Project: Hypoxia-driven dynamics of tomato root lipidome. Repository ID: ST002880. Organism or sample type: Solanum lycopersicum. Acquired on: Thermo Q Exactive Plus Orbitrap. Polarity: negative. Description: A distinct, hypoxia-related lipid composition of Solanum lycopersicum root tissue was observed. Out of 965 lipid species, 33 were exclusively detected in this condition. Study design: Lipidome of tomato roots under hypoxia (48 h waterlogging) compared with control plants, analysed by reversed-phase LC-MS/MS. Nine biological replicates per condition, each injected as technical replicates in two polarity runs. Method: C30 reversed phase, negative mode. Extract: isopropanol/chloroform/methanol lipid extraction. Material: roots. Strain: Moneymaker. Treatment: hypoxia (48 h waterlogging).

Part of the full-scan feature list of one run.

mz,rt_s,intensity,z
158.892,1347,7.7e4,-
146.922,1350,2.8e5,-
130.928,1350,2.2e5,-
113.024,1350,1.5e5,-
158.969,1350,7.9e4,-
183.897,1350,6.3e4,-
115.961,1350,6.1e4,-
159.041,1350,6.0e4,-
113.023,1352,3.0e5,-
888.671,1352,1.4e5,1
112.997,1352,7.3e4,-
843.636,1355,2.8e5,1
112.944,1355,1.8e5,-
976.738,1356,4.3e5,1
112.981,1356,1.7e5,-
740.641,1360,4.1e5,1
854.619,1361,2.4e5,1
808.629,1361,2.3e5,1
698.630,1361,1.4e5,1
158.909,1361,7.8e4,-
112.980,1363,2.1e5,-
182.988,1363,1.5e5,-
228.994,1363,8.9e4,-
127.039,1363,8.7e4,-
189.888,1363,7.1e4,-
765.625,1364,1.2e5,1
811.632,1364,9.6e4,-
335.856,1364,7.5e4,-
117.018,1366,3.0e5,-
128.927,1366,1.5e5,-
146.938,1366,7.6e4,-
158.990,1366,7.6e4,-
115.941,1366,6.9e4,-
136.890,1369,1.7e5,-
700.602,1369,1.1e5,1
664.625,1369,1.1e5,1
115.924,1369,7.3e4,-
810.557,1369,7.1e4,-
135.894,1369,6.0e4,-
822.615,1369,5.3e4,-
916.710,1371,1.9e5,1
727.621,1371,8.2e4,-
898.655,1372,2.9e5,1
127.039,1372,9.1e4,-
728.642,1376,2.0e5,1
796.629,1376,1.2e5,1
842.619,1376,1.1e5,1
869.652,1376,9.0e4,1
881.652,1377,2.3e5,1
884.638,1379,1.1e5,1
158.968,1379,9.6e4,-
158.892,1379,7.7e4,-
116.923,1379,6.9e4,-
194.883,1379,5.4e4,-
114.933,1380,4.4e5,-
258.901,1380,4.4e5,-
130.928,1380,2.5e5,-
200.858,1380,2.2e5,-
112.980,1380,2.1e5,-
134.921,1380,1.4e5,-
259.901,1380,1.1e5,-
336.856,1380,1.1e5,-
210.916,1380,1.0e5,-
115.915,1380,7.9e4,-
115.960,1380,7.7e4,-
334.855,1382,9.0e4,-
199.850,1382,7.3e4,-
303.899,1382,6.3e4,-
119.923,1382,5.4e4,-
740.641,1384,2.9e5,1
854.619,1384,1.6e5,1
332.827,1384,6.6e4,-
287.866,1384,5.5e4,-
231.931,1385,3.0e5,-
146.922,1385,2.7e5,-
808.629,1385,2.4e5,1
800.618,1385,2.3e5,1
165.040,1387,6.4e4,-
112.945,1388,1.8e5,-
239.059,1388,1.4e5,-
112.990,1388,8.7e4,-
313.079,1388,7.3e4,-
990.754,1393,1.2e5,1
981.716,1393,5.1e4,1
193.931,1393,5.1e4,-
644.181,1396,9.8e4,1
113.023,1398,2.9e5,-
127.039,1398,1.0e5,-
159.039,1398,6.8e4,-
146.922,1399,2.5e5,-
900.715,1399,8.3e4,-
826.632,1399,6.5e4,1
124.990,1399,6.2e4,-
895.667,1401,1.0e5,1
158.968,1401,8.4e4,-
371.224,1403,1.1e5,-
334.855,1403,7.9e4,-
260.916,1403,6.7e4,-
115.941,1403,6.3e4,-
206.850,1403,5.7e4,-
219.878,1404,2.7e5,-
694.636,1404,1.9e5,1
213.910,1404,1.9e5,-
136.890,1404,1.6e5,-
127.039,1404,1.1e5,-
199.850,1404,9.5e4,-
585.525,1404,8.3e4,1
115.959,1404,8.2e4,-
201.858,1404,7.0e4,-
212.849,1404,6.8e4,-
116.931,1404,6.0e4,-
135.894,1404,5.3e4,-
180.883,1404,5.3e4,-
116.968,1404,5.2e4,-
134.893,1406,5.0e5,-
222.878,1406,4.9e5,-
118.923,1406,4.5e5,-
200.858,1406,2.9e5,-
216.879,1406,2.8e5,-
218.877,1406,1.8e5,-
668.620,1406,1.7e5,1
248.960,1406,1.6e5,-
353.212,1406,1.5e5,-
336.856,1406,1.5e5,-
259.901,1406,1.3e5,-
187.888,1406,1.3e5,-
157.900,1406,1.3e5,-
188.887,1406,1.2e5,-
101.923,1406,1.1e5,-
236.930,1406,1.1e5,-
930.725,1406,9.5e4,1
333.856,1406,9.4e4,-
112.998,1406,9.3e4,-
158.968,1406,9.2e4,-
161.893,1406,9.2e4,-
158.910,1406,8.2e4,-
115.879,1406,7.9e4,-
335.856,1406,7.3e4,-
115.924,1406,7.2e4,-
330.857,1406,7.0e4,-
303.898,1406,6.9e4,-
100.945,1406,5.9e4,-
338.858,1406,5.6e4,-
332.855,1406,5.6e4,-
112.945,1407,2.2e5,-
261.914,1407,1.3e5,-
158.982,1407,9.9e4,-
340.860,1407,7.6e4,-
183.897,1407,7.1e4,-
251.885,1407,6.6e4,-
294.950,1407,6.2e4,-
416.228,1407,6.1e4,-
116.886,1407,5.7e4,-
319.873,1407,5.2e4,-
724.646,1409,3.7e5,1
838.631,1409,2.5e5,1
792.634,1409,1.0e5,1
996.772,1412,7.7e4,1
742.657,1416,5.3e4,1
146.922,1418,2.8e5,-
883.667,1418,2.7e5,1
952.738,1418,1.8e5,1
898.699,1418,1.2e5,1
975.563,1422,9.1e4,1
894.621,1423,5.2e4,1
974.564,1423,5.2e4,-
127.039,1425,8.6e4,-
112.945,1427,1.7e5,-
383.259,1428,4.3e5,1
231.931,1428,3.0e5,-
780.634,1428,2.4e5,1
112.980,1428,2.3e5,-
415.224,1428,2.2e5,-
189.920,1430,3.2e5,-
551.199,1430,2.7e5,1
597.189,1430,2.4e5,1
112.981,1430,1.6e5,-
407.169,1430,1.2e5,-
158.967,1430,9.3e4,-
115.915,1430,7.3e4,-
433.369,1430,7.3e4,-
583.136,1430,5.9e4,-
203.883,1430,5.8e4,-
483.196,1430,5.3e4,-
928.701,1430,5.1e4,-
133.922,1431,4.3e5,-
101.932,1431,3.8e5,-
142.928,1431,3.2e5,-
437.206,1431,2.2e5,-
643.179,1431,1.9e5,1
342.855,1431,1.8e5,-
118.935,1431,1.2e5,-
164.894,1431,1.1e5,-
212.849,1431,9.6e4,-
183.897,1431,8.8e4,-
192.890,1431,8.3e4,-
237.080,1431,8.3e4,-
186.887,1431,7.6e4,-
206.883,1431,7.2e4,-
912.670,1431,7.1e4,-
135.894,1431,6.6e4,-
299.919,1431,6.6e4,-
115.878,1431,6.6e4,-
115.923,1431,6.1e4,-
114.933,1433,4.1e5,-
220.877,1433,2.6e5,-
130.928,1433,2.1e5,-
236.930,1433,9.8e4,-
978.754,1433,8.6e4,1
334.855,1433,8.4e4,-
160.990,1433,7.6e4,-
340.860,1433,7.2e4,-
209.849,1433,6.7e4,-
416.227,1433,6.4e4,-
180.883,1433,5.8e4,-
208.848,1433,5.6e4,-
113.023,1435,3.2e5,-
792.634,1435,2.6e5,1
838.623,1435,2.1e5,1
103.039,1435,1.9e5,-
221.878,1435,1.7e5,-
188.887,1435,1.2e5,-
101.923,1435,9.1e4,-
161.893,1435,8.5e4,-
173.925,1435,8.3e4,-
159.039,1435,7.7e4,-
872.671,1435,7.5e4,-
115.960,1435,7.3e4,-
124.990,1435,7.2e4,-
210.848,1435,6.2e4,-
118.926,1436,2.3e5,-
160.917,1436,2.1e5,-
145.930,1436,2.0e5,-
131.914,1436,1.5e5,-
102.931,1436,1.1e5,-
330.857,1436,8.4e4,-
128.927,1436,7.7e4,-
146.922,1438,2.6e5,-
117.018,1438,2.2e5,-
112.945,1438,2.0e5,-
156.894,1438,1.5e5,-
128.034,1438,8.7e4,-
176.912,1438,7.7e4,-
343.853,1438,6.2e4,-
158.908,1438,6.1e4,-
940.702,1438,6.0e4,-
233.930,1438,5.9e4,-
145.049,1439,5.0e5,-
222.878,1439,4.8e5,-
112.981,1439,2.5e5,-
190.888,1439,2.0e5,-
224.880,1439,2.0e5,-
218.877,1439,1.8e5,-
134.921,1439,1.2e5,-
184.889,1439,1.2e5,-
336.856,1439,1.2e5,-
157.900,1439,9.8e4,-
210.916,1439,9.7e4,-
677.551,1439,8.0e4,-
199.850,1439,7.6e4,-
332.827,1439,7.4e4,-
115.924,1439,7.1e4,-
189.888,1439,6.4e4,-
116.924,1439,6.3e4,-
101.940,1439,6.2e4,-
280.898,1439,5.5e4,-
112.991,1439,5.2e4,-
119.923,1439,5.2e4,-
258.901,1441,4.0e5,-
118.923,1441,3.9e5,-
216.879,1441,2.5e5,-
162.892,1441,2.0e5,-
200.858,1441,2.0e5,-
213.910,1441,1.7e5,1
341.857,1441,1.7e5,-
160.892,1441,1.6e5,-
187.888,1441,1.3e5,-
180.972,1441,9.6e4,-
112.998,1441,9.2e4,-
290.866,1441,9.1e4,-
271.016,1441,7.8e4,-
333.856,1441,7.4e4,-
294.950,1441,6.6e4,-
100.945,1441,6.4e4,-
115.941,1441,6.0e4,-
319.873,1441,6.0e4,-
144.959,1441,5.7e4,-
322.798,1441,5.4e4,-
193.931,1441,5.3e4,-
338.858,1441,5.3e4,-
146.938,1441,5.2e4,-
219.878,1443,2.8e5,-
248.960,1443,2.2e5,-
112.946,1443,1.9e5,-
114.988,1443,1.9e5,-
136.890,1443,1.7e5,-
112.990,1443,1.0e5,-
259.901,1443,9.0e4,-
251.885,1443,7.9e4,-
193.038,1443,7.3e4,-
115.915,1443,6.6e4,-
329.902,1443,6.4e4,-
158.911,1443,6.2e4,-
115.880,1443,5.9e4,-
160.934,1443,5.9e4,-
114.018,1443,5.7e4,-
214.909,1443,5.6e4,-
206.850,1443,5.6e4,-
116.923,1443,5.6e4,-
125.096,1443,5.1e4,-
353.212,1444,1.3e5,-
127.039,1444,1.1e5,-
118.931,1444,8.1e4,-
814.633,1444,7.0e4,-
438.209,1444,6.9e4,-
822.644,1446,3.1e5,1
868.634,1446,2.8e5,1
239.059,1446,1.2e5,-
708.649,1446,1.1e5,1
313.079,1446,1.1e5,-
165.040,1446,9.3e4,-
928.701,1447,2.4e5,1
966.753,1447,2.1e5,1
371.224,1447,1.5e5,-
112.998,1452,7.4e4,-
912.715,1452,6.3e4,1
132.922,1454,4.2e5,-
983.732,1456,1.6e5,1
840.647,1457,1.8e5,1
991.745,1460,1.1e5,1
599.541,1460,5.4e4,1
726.662,1461,3.2e5,1
794.650,1461,6.3e4,-
113.925,1463,3.5e5,-
852.648,1463,3.2e5,1
133.922,1463,2.9e5,-
113.023,1463,2.6e5,-
118.923,1463,1.9e5,-
118.926,1463,1.6e5,-
200.858,1463,1.0e5,-
101.923,1463,6.7e4,-
334.855,1463,5.6e4,-
158.969,1463,5.6e4,-
330.857,1463,5.2e4,-
222.878,1464,3.7e5,-
142.928,1464,2.5e5,-
117.918,1464,2.3e5,-
189.920,1464,2.2e5,-
258.901,1464,1.7e5,-
643.179,1464,1.4e5,1
218.877,1464,1.4e5,-
213.910,1464,1.1e5,-
187.888,1464,1.1e5,-
156.894,1464,9.1e4,-
290.866,1464,8.9e4,-
161.893,1464,8.0e4,-
118.935,1464,7.5e4,-
682.636,1464,6.9e4,-
117.924,1464,6.7e4,-
164.894,1464,6.5e4,-
189.888,1464,6.2e4,-
299.919,1464,6.1e4,-
288.865,1464,5.7e4,-
115.924,1464,5.3e4,-
248.960,1466,3.7e5,-
219.878,1466,2.6e5,-
220.877,1466,2.5e5,-
216.879,1466,2.3e5,-
190.888,1466,1.6e5,-
224.880,1466,1.6e5,-
162.892,1466,1.5e5,-
221.878,1466,1.5e5,-
342.855,1466,1.5e5,-
130.928,1466,1.4e5,-
738.662,1466,1.3e5,-
341.857,1466,1.3e5,-
159.893,1466,1.1e5,-
188.887,1466,1.1e5,-
184.889,1466,1.1e5,-
197.962,1466,8.0e4,-
183.897,1466,6.9e4,-
294.950,1466,6.2e4,-
340.860,1466,5.6e4,-
280.898,1466,5.5e4,-
145.926,1466,5.4e4,-
173.868,1466,5.3e4,-
284.867,1466,5.0e4,-
916.702,1468,2.3e5,1
112.980,1468,1.9e5,-
127.039,1468,9.7e4,-
336.856,1468,9.0e4,-
663.573,1468,8.5e4,1
192.890,1468,7.1e4,-
158.892,1468,5.8e4,-
186.887,1468,5.7e4,-
124.990,1468,5.6e4,-
287.866,1468,5.5e4,-
216.853,1469,2.0e5,-
206.850,1469,8.8e4,-
210.848,1469,8.0e4,-
